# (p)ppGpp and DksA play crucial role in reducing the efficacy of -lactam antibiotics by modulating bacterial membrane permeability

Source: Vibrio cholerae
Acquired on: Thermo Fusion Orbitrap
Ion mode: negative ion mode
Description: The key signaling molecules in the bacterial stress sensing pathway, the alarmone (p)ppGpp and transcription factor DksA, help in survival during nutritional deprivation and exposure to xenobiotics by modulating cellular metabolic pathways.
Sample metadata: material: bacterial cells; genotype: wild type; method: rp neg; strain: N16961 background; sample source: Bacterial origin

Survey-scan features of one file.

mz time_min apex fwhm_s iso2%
104.928 0.05 2.9e4 8 -
203.937 0.05 2.6e4 33 -
105.936 0.05 2.3e4 11 -
235.909 0.05 1.5e4 22 -
174.933 0.05 1.4e4 10 -
417.855 0.08 1.4e4 24 -
619.767 0.11 3.6e3 11 -
186.934 0.14 1.1e4 18 -
216.884 0.14 3.4e3 16 -
185.947 0.17 4.2e3 19 -
318.891 0.17 4.0e3 18 -
273.911 0.17 3.1e3 12 -
384.862 0.20 7.4e3 21 -
91.235 0.20 6.7e3 16 -
177.913 0.20 4.6e3 25 -
608.809 0.20 4.3e3 12 -
464.802 0.20 4.3e3 11 -
149.024 0.20 3.8e3 19 -
196.944 0.20 3.4e3 9 -
168.875 0.20 2.9e3 11 -
259.920 0.23 1.0e4 18 -
557.811 0.23 4.9e3 11 -
137.036 0.26 3.7e3 18 -
306.773 0.26 3.2e3 9 -
372.896 0.26 3.2e3 14 -
191.855 0.29 2.1e4 25 -
90.992 0.29 1.4e4 27 -
134.988 0.29 5.2e3 27 -
327.907 0.29 5.2e3 18 -
471.837 0.29 4.9e3 16 -
330.826 0.29 4.7e3 19 -
325.907 0.29 4.4e3 16 -
410.824 0.29 4.4e3 16 -
194.989 0.29 4.0e3 23 -
249.942 0.29 3.7e3 18 -
173.118 0.29 3.2e3 14 -
136.894 0.32 7.7e3 27 -
171.103 0.32 5.1e3 19 -
196.943 0.32 4.6e3 9 -
542.822 0.32 4.2e3 19 -
